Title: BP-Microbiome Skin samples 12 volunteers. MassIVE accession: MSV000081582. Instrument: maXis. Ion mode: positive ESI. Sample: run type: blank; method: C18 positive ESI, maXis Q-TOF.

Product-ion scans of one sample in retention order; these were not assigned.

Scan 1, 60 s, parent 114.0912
large [above 20% of base peak]	114.0901 113.0640
small [below 20%]	114.1659 114.1425 114.3657

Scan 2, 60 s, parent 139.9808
large [above 20% of base peak]	139.9818 130.1393 85.9627 112.9964 126.9636 109.9510

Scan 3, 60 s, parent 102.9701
large [above 20% of base peak]	97.0284 79.0165 91.0283 101.0383
small [below 20%]	97.8605

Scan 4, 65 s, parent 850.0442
large [above 20% of base peak]	319.9314 850.0496 807.9915 287.1400 808.9960 239.9995 458.8454 808.1119 247.9326 675.9803 238.9566 534.9379 573.1096 500.9962

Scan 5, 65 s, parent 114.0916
large [above 20% of base peak]	114.0915 96.0811

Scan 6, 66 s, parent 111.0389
large [above 20% of base peak]	88.0245 96.0109 87.0045 100.0337 109.0191 99.0183

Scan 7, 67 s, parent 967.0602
large [above 20% of base peak]	922.0031 789.9960 817.9005 923.0213 297.1804 157.0872 213.0125 428.7962 175.0282 597.0740 657.9701 803.1290 469.9706 373.0130

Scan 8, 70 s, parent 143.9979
large [above 20% of base peak]	126.9973 109.0711 125.9979 102.9698
small [below 20%]	123.9400

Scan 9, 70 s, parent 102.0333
large [above 20% of base peak]	88.0470 88.0246 97.0305 79.0183 88.1085

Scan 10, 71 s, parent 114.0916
large [above 20% of base peak]	114.0905 99.5314

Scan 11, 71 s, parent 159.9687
large [above 20% of base peak]	97.9688 159.9670 129.9513 141.0685 141.9577 148.9751 145.0798
small [below 20%]	143.1111 106.8876

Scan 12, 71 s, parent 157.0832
large [above 20% of base peak]	157.0860 90.9753 140.0715 86.9350 130.9799

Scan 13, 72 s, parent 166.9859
large [above 20% of base peak]	102.9718 139.0217 151.0935 99.0045 156.9453 79.0537 95.0860 91.0511 84.9593 151.0373 154.9691 143.9947 139.9844 166.9842

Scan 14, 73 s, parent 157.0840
large [above 20% of base peak]	113.9664 102.9739 95.9759 128.9719 120.9812 144.9768

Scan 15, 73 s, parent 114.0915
large [above 20% of base peak]	114.0923 113.0599

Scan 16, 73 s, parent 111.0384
large [above 20% of base peak]	99.0138 97.0259 87.0054 88.0246 96.0129

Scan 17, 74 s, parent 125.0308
large [above 20% of base peak]	125.0320 89.9372 98.0415 97.0735

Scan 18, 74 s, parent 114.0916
large [above 20% of base peak]	114.0933

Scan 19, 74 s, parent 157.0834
large [above 20% of base peak]	157.0841 139.0803

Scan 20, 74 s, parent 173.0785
large [above 20% of base peak]	155.1077 173.0820 163.5686 128.5455

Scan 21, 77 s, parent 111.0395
large [above 20% of base peak]	100.0360 88.0264 99.0128 87.0035 105.0153
small [below 20%]	106.8670

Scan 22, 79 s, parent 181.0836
large [above 20% of base peak]	159.9693 97.9679 113.9628 129.9785 165.0568 118.9822 153.1481 141.9552 136.9504 131.9712 177.9757 146.9800 158.9740 181.0841

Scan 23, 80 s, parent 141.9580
large [above 20% of base peak]	97.0834 122.9703 125.1002 81.0314 113.0937 127.0488 95.0821 99.8688 91.9106

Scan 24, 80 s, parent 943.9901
large [above 20% of base peak]	943.9897
small [below 20%]	852.6761 574.8956 681.5375 445.0431 923.0273 897.2334 940.9669 554.6946 876.7249 603.9187 304.9587 805.0630 854.7266

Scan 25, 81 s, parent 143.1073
large [above 20% of base peak]	143.1102 125.0948 100.0298 107.9446 84.9557

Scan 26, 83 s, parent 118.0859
large [above 20% of base peak]	118.0850 117.9544
small [below 20%]	118.3239

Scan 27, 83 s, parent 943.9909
large [above 20% of base peak]	943.9918
small [below 20%]	433.2618 567.9099 587.0563 551.7626 719.7305 558.8081 841.0419 717.9822 828.6009 873.6369 877.9728 602.7025 765.8538

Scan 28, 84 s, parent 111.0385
large [above 20% of base peak]	97.0069 93.0384 88.0245

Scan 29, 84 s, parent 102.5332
large [above 20% of base peak]	88.0243 97.0276
small [below 20%]	79.0201 100.0774

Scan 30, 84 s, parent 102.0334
large [above 20% of base peak]	97.0272 88.0282 95.8941 79.0165

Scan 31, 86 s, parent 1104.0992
large [above 20% of base peak]	183.0992 181.0875 969.6052 184.1036 180.9184 483.9987 1039.9502 809.9555 570.0206 497.8643 598.9171 1073.0455 753.6355 944.0189

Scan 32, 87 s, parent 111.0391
large [above 20% of base peak]	88.0246 99.0145 100.0298 96.0071 97.0285

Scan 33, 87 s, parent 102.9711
large [above 20% of base peak]	88.0244 97.0287 79.0166

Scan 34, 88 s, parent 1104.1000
large [above 20% of base peak]	183.1009 181.0795 180.0637 944.0087 1038.6233
small [below 20%]	776.8582 184.0979 720.9476 531.0781 747.0192 1034.0923 793.7488 922.0433 666.0265

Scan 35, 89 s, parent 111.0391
large [above 20% of base peak]	99.0131 87.0046 88.0227 88.0078 100.0259 78.0055
small [below 20%]	87.0389

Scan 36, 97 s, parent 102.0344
large [above 20% of base peak]	97.0271 99.5313 88.0253

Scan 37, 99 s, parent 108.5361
large [above 20% of base peak]	98.5130 106.5221 97.5147
small [below 20%]	79.4005

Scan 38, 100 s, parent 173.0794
large [above 20% of base peak]	173.0800 154.0968 155.1066 155.9457 114.1023
small [below 20%]	150.0275

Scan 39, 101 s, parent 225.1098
large [above 20% of base peak]	225.1101 203.0608 183.0986 208.9642 140.0432 185.0135 100.9324 161.8443

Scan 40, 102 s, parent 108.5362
large [above 20% of base peak]	98.5094

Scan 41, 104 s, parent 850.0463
large [above 20% of base peak]	808.0012 266.9199 522.7226 252.9756 396.9398 486.9636 695.3596 299.9352 850.0356 675.9876 808.9819 328.9670 677.0348 247.9294

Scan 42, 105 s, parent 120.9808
large [above 20% of base peak]	84.9593 88.0357 79.0193 88.0190 102.0098 102.0359 102.9687
small [below 20%]	90.8786 108.8739

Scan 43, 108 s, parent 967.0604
large [above 20% of base peak]	921.9999 209.0791 615.1970 366.9370 920.8719 675.9799 265.1689 923.0219 195.0592 755.1963 878.7269 321.9281 299.0442 315.0209

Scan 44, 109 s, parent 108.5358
large [above 20% of base peak]	98.5125 97.5147 104.0215 98.0120
small [below 20%]	97.5618

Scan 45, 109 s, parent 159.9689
large [above 20% of base peak]	159.9718 118.9453 98.0671 90.9753 95.0879

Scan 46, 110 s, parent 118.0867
large [above 20% of base peak]	118.0863 84.0146

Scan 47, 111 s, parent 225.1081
large [above 20% of base peak]	225.1110 159.9686 100.9305 141.9552 149.1279 123.9377 118.9453 182.0511 182.0886 208.0112
small [below 20%]	182.9857

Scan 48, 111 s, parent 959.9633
large [above 20% of base peak]	959.9646 263.9630 357.9112 237.0703 344.9798 263.1174 223.0925 878.5800 572.8763 313.1397 383.0897 809.5024 659.9350 957.9935

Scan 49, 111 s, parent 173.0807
large [above 20% of base peak]	98.9570 127.0802 101.0603 138.0273
small [below 20%]	109.9135

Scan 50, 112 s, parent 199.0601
large [above 20% of base peak]	158.9690 183.1041 107.0459 128.9493 160.9427 146.9631 159.9682 167.0318 141.9552 155.0681 140.0432 177.9545 158.8638
small [below 20%]	101.9757

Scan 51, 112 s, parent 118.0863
large [above 20% of base peak]	118.0863
small [below 20%]	100.0397

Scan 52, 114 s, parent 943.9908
large [above 20% of base peak]	943.9935 264.9069 541.1028 453.0131 223.0925 339.0901 407.2683 653.0435 485.9422
small [below 20%]	181.0868 842.1208 723.1696 586.0889 817.5825

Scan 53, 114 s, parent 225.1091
large [above 20% of base peak]	225.1102 159.9693 107.9673 172.9750 192.0336 200.9700 189.1110 151.1057 207.0576

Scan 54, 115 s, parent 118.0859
large [above 20% of base peak]	118.0866
small [below 20%]	92.8315

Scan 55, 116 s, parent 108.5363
large [above 20% of base peak]	98.5106 96.0107 98.3055 97.5148
small [below 20%]	90.9469

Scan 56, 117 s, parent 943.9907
large [above 20% of base peak]	943.9871 223.0985
small [below 20%]	183.0961 570.8181 940.9854 581.2335 881.7179 568.8961 370.0054 406.1139 612.9954 634.8682 858.1418 460.9728

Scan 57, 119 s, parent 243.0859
large [above 20% of base peak]	243.0829 140.0483 155.0657 173.0797 111.0838 226.1136 194.0500 227.1640 225.0817 183.1068 193.0433 107.1015 197.0858 224.1449

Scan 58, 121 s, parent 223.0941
large [above 20% of base peak]	223.0963 188.9525 91.0549 155.0706 207.8795 200.9729 147.0813
small [below 20%]	147.1126

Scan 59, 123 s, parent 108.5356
large [above 20% of base peak]	96.0090 87.0023 89.9599

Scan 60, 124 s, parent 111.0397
large [above 20% of base peak]	105.0153 111.0398 96.0110 104.9970 99.0135 87.0032 88.0198 97.0304 100.9405 97.8822 99.0302
